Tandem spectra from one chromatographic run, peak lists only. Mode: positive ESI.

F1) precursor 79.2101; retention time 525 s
mz:61.0108 int:346, mz:62.0187 int:86, mz:62.9901 int:37, mz:63.9979 int:999

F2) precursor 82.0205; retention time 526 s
mz:62.0142 int:8, mz:64.0100 int:212, mz:64.9859 int:14, mz:65.0178 int:49, mz:65.9937 int:338, mz:66.9971 int:272, mz:80.0577 int:17, mz:82.0205 int:999

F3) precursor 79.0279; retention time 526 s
mz:61.0108 int:349, mz:62.0186 int:83, mz:62.9901 int:36, mz:63.9979 int:999

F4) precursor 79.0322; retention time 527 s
mz:61.0108 int:340, mz:62.0187 int:85, mz:62.9901 int:35, mz:63.9979 int:999

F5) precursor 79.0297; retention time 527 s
mz:61.0108 int:336, mz:62.0187 int:82, mz:62.9901 int:37, mz:63.9979 int:999

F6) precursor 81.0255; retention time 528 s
mz:63.0066 int:361, mz:64.0145 int:88, mz:64.9859 int:36, mz:65.9937 int:999

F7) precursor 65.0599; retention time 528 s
mz:50.0970 int:999, mz:54.1488 int:875, mz:55.2851 int:895

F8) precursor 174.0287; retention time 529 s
mz:116.9663 int:117, mz:117.9663 int:58, mz:130.9820 int:88, mz:131.9535 int:57, mz:131.9817 int:80, mz:132.0809 int:76, mz:144.9976 int:29, mz:145.9971 int:82, mz:157.9969 int:55, mz:159.0134 int:153, mz:159.9848 int:88, mz:160.0135 int:999, mz:174.0288 int:43

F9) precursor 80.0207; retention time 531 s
mz:53.0389 int:47, mz:62.0103 int:234, mz:62.0142 int:577, mz:62.9901 int:33, mz:63.0181 int:52, mz:63.0220 int:140, mz:63.9979 int:981, mz:64.9974 int:636, mz:65.0012 int:811, mz:80.0215 int:999

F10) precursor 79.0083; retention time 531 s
mz:61.0109 int:335, mz:62.0187 int:85, mz:62.9902 int:36, mz:63.9979 int:999

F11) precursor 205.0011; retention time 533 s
mz:61.0109 int:148, mz:116.9664 int:67, mz:130.9820 int:405, mz:144.9977 int:625, mz:159.0135 int:59, mz:159.1170 int:20, mz:160.9749 int:26, mz:162.9543 int:39, mz:176.9699 int:132, mz:187.0872 int:32, mz:190.9855 int:999, mz:205.0011 int:198

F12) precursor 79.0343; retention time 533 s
mz:61.0108 int:344, mz:62.0187 int:82, mz:62.9901 int:34, mz:63.9979 int:999

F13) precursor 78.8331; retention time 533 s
mz:61.0108 int:341, mz:62.0186 int:81, mz:62.9901 int:35, mz:63.9979 int:999

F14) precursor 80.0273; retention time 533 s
mz:53.0388 int:16, mz:62.0103 int:85, mz:62.0142 int:220, mz:62.9901 int:11, mz:63.0181 int:20, mz:63.0220 int:50, mz:63.9979 int:352, mz:64.9974 int:236, mz:65.0012 int:292, mz:80.0247 int:999

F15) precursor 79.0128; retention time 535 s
mz:61.0109 int:335, mz:62.0187 int:82, mz:62.9901 int:35, mz:63.9979 int:999

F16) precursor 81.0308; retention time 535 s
mz:63.0066 int:360, mz:64.0145 int:82, mz:64.9859 int:35, mz:65.9937 int:999

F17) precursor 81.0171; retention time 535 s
mz:63.0067 int:218, mz:64.0145 int:52, mz:64.9859 int:23, mz:65.9937 int:603, mz:81.0172 int:999

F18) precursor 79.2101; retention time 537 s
mz:61.0109 int:337, mz:62.0187 int:86, mz:62.9901 int:36, mz:63.9979 int:999

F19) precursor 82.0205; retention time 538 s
mz:62.0142 int:8, mz:64.0100 int:188, mz:64.9859 int:11, mz:65.0178 int:44, mz:65.9937 int:328, mz:66.9971 int:268, mz:80.0577 int:12, mz:82.0206 int:999

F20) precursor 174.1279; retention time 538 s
mz:116.9663 int:121, mz:117.9663 int:66, mz:130.9820 int:77, mz:131.9534 int:59, mz:131.9817 int:82, mz:132.0810 int:72, mz:144.9977 int:34, mz:145.9981 int:79, mz:157.9984 int:43, mz:159.0134 int:177, mz:159.9849 int:95, mz:160.0136 int:999, mz:174.1279 int:722

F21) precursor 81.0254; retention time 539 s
mz:63.0066 int:348, mz:64.0145 int:85, mz:64.9859 int:37, mz:65.9937 int:999

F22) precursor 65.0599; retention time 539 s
mz:57.3106 int:999

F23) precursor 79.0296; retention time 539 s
mz:61.0109 int:345, mz:62.0187 int:86, mz:62.9901 int:35, mz:63.9979 int:999

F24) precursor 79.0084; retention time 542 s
mz:61.0108 int:347, mz:62.0186 int:83, mz:62.9901 int:37, mz:63.9979 int:999

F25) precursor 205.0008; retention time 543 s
mz:61.0109 int:163, mz:116.9663 int:66, mz:130.9821 int:374, mz:144.9977 int:600, mz:159.0134 int:87, mz:162.9543 int:43, mz:176.9698 int:127, mz:187.0868 int:60, mz:190.9855 int:999, mz:205.0012 int:176

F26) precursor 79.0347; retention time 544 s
mz:61.0108 int:338, mz:62.0186 int:82, mz:62.9901 int:35, mz:63.9979 int:999

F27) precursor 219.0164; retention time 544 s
mz:61.0109 int:26, mz:116.9663 int:29, mz:130.9821 int:74, mz:144.9977 int:294, mz:159.0134 int:999, mz:173.0291 int:51, mz:176.9698 int:22, mz:205.0011 int:26, mz:219.0168 int:119

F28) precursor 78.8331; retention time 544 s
mz:61.0109 int:334, mz:62.0187 int:87, mz:62.9901 int:35, mz:63.9979 int:999

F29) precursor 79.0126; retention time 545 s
mz:61.0108 int:340, mz:62.0186 int:84, mz:62.9901 int:36, mz:63.9979 int:999

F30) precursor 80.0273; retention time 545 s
mz:53.0388 int:15, mz:62.0103 int:80, mz:62.0141 int:223, mz:62.9901 int:11, mz:63.0181 int:18, mz:63.0220 int:50, mz:63.9979 int:355, mz:64.9974 int:237, mz:65.0011 int:296, mz:80.0246 int:999

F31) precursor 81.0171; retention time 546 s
mz:63.0066 int:218, mz:64.0145 int:53, mz:64.9859 int:22, mz:65.9937 int:606, mz:81.0171 int:999

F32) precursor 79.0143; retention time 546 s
mz:61.0108 int:340, mz:62.0187 int:88, mz:62.9901 int:36, mz:63.9979 int:999

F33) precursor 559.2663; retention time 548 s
mz:73.0396 int:38, mz:102.0664 int:83, mz:127.0728 int:209, mz:133.0722 int:148, mz:139.0729 int:836, mz:145.0722 int:373, mz:151.0729 int:496, mz:157.0723 int:65, mz:168.0996 int:44, mz:174.0996 int:41, mz:182.0788 int:66, mz:194.0790 int:151, mz:199.1055 int:362, mz:205.1051 int:61, mz:211.1054 int:999, mz:211.1931 int:51, mz:217.1048 int:104, mz:223.1054 int:444, mz:266.1109 int:105, mz:271.1380 int:115, mz:283.1372 int:286, mz:295.1375 int:129

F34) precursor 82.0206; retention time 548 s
mz:62.0142 int:10, mz:64.0100 int:206, mz:64.9859 int:13, mz:65.0178 int:41, mz:65.9937 int:325, mz:66.9971 int:269, mz:80.0577 int:11, mz:82.0205 int:999

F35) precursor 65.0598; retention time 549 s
mz:52.2362 int:969, mz:55.9675 int:988, mz:62.3560 int:999

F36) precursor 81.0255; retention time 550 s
mz:63.0066 int:358, mz:64.0144 int:86, mz:64.9859 int:36, mz:65.9937 int:999

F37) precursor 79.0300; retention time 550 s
mz:61.0108 int:340, mz:62.0187 int:82, mz:62.9901 int:35, mz:63.9979 int:999

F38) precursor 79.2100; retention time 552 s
mz:61.0108 int:340, mz:62.0187 int:87, mz:62.9901 int:36, mz:63.9979 int:999

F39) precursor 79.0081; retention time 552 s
mz:61.0108 int:341, mz:62.0186 int:86, mz:62.9901 int:37, mz:63.9979 int:999

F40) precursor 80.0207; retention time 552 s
mz:53.0388 int:13, mz:62.0103 int:83, mz:62.0141 int:220, mz:62.9901 int:13, mz:63.0180 int:20, mz:63.0220 int:47, mz:63.9979 int:363, mz:64.9974 int:243, mz:65.0011 int:306, mz:80.0216 int:372, mz:80.0247 int:999

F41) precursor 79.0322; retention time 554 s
mz:61.0108 int:348, mz:62.0186 int:84, mz:62.9901 int:36, mz:63.9979 int:999

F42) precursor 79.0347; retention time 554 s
mz:61.0108 int:345, mz:62.0187 int:85, mz:62.9901 int:34, mz:63.9979 int:999

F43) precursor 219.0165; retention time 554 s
mz:61.0109 int:24, mz:116.9663 int:28, mz:130.9820 int:72, mz:144.9977 int:277, mz:159.0133 int:999, mz:173.0291 int:59, mz:205.0011 int:26, mz:219.0167 int:115

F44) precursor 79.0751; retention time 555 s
mz:61.0109 int:338, mz:62.0187 int:80, mz:62.9901 int:34, mz:63.9979 int:999

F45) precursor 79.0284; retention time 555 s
mz:61.0109 int:344, mz:62.0187 int:83, mz:62.9901 int:35, mz:63.9979 int:999

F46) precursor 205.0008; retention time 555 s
mz:61.0109 int:144, mz:116.9664 int:56, mz:130.9820 int:395, mz:144.9977 int:582, mz:159.0133 int:90, mz:162.9540 int:44, mz:176.9697 int:135, mz:187.0871 int:27, mz:190.9854 int:999, mz:205.0011 int:177

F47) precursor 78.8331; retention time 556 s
mz:61.0108 int:337, mz:62.0187 int:84, mz:62.9901 int:37, mz:63.9979 int:999

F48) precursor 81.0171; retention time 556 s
mz:63.0066 int:220, mz:64.0144 int:52, mz:64.9859 int:23, mz:65.9937 int:603, mz:81.0171 int:999

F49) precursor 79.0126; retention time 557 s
mz:61.0108 int:342, mz:62.0186 int:81, mz:62.9901 int:35, mz:63.9979 int:999

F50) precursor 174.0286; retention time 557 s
mz:116.9663 int:110, mz:117.9663 int:57, mz:130.9820 int:74, mz:131.9535 int:50, mz:131.9817 int:83, mz:132.0809 int:71, mz:144.9977 int:37, mz:145.9971 int:83, mz:157.9969 int:56, mz:159.0134 int:161, mz:159.9849 int:80, mz:160.0135 int:999, mz:174.0287 int:50

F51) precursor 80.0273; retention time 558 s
mz:53.0388 int:16, mz:62.0103 int:79, mz:62.0142 int:227, mz:62.9901 int:12, mz:63.0181 int:19, mz:63.0220 int:53, mz:63.9979 int:359, mz:64.9974 int:243, mz:65.0012 int:296, mz:80.0246 int:999

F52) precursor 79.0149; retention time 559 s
mz:61.0109 int:337, mz:62.0187 int:84, mz:62.9901 int:34, mz:63.9979 int:999

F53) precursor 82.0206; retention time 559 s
mz:62.0143 int:9, mz:64.0100 int:203, mz:64.9860 int:9, mz:65.0178 int:47, mz:65.9937 int:339, mz:66.9971 int:271, mz:80.0578 int:17, mz:82.0206 int:999

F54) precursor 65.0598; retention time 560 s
mz:63.6227 int:28, mz:63.9935 int:31, mz:64.9859 int:999, mz:64.9973 int:448, mz:65.0013 int:489, mz:65.0388 int:152

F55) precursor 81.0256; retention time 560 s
mz:63.0066 int:355, mz:64.0145 int:87, mz:64.9859 int:33, mz:65.9937 int:999

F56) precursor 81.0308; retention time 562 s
mz:63.0066 int:362, mz:64.0145 int:87, mz:64.9859 int:35, mz:65.9937 int:999

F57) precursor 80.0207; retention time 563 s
mz:53.0389 int:17, mz:62.0103 int:86, mz:62.0142 int:218, mz:63.0181 int:18, mz:63.0220 int:50, mz:63.9979 int:363, mz:64.9974 int:234, mz:65.0012 int:293, mz:80.0215 int:367, mz:80.0247 int:999

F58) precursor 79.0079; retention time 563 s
mz:61.0109 int:339, mz:62.0187 int:80, mz:62.9901 int:37, mz:63.9979 int:999

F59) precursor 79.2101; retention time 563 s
mz:61.0108 int:344, mz:62.0187 int:86, mz:62.9901 int:37, mz:63.9979 int:999

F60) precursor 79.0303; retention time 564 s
mz:61.0109 int:349, mz:62.0187 int:89, mz:62.9901 int:35, mz:63.9979 int:999

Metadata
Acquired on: Q Exactive HF
Study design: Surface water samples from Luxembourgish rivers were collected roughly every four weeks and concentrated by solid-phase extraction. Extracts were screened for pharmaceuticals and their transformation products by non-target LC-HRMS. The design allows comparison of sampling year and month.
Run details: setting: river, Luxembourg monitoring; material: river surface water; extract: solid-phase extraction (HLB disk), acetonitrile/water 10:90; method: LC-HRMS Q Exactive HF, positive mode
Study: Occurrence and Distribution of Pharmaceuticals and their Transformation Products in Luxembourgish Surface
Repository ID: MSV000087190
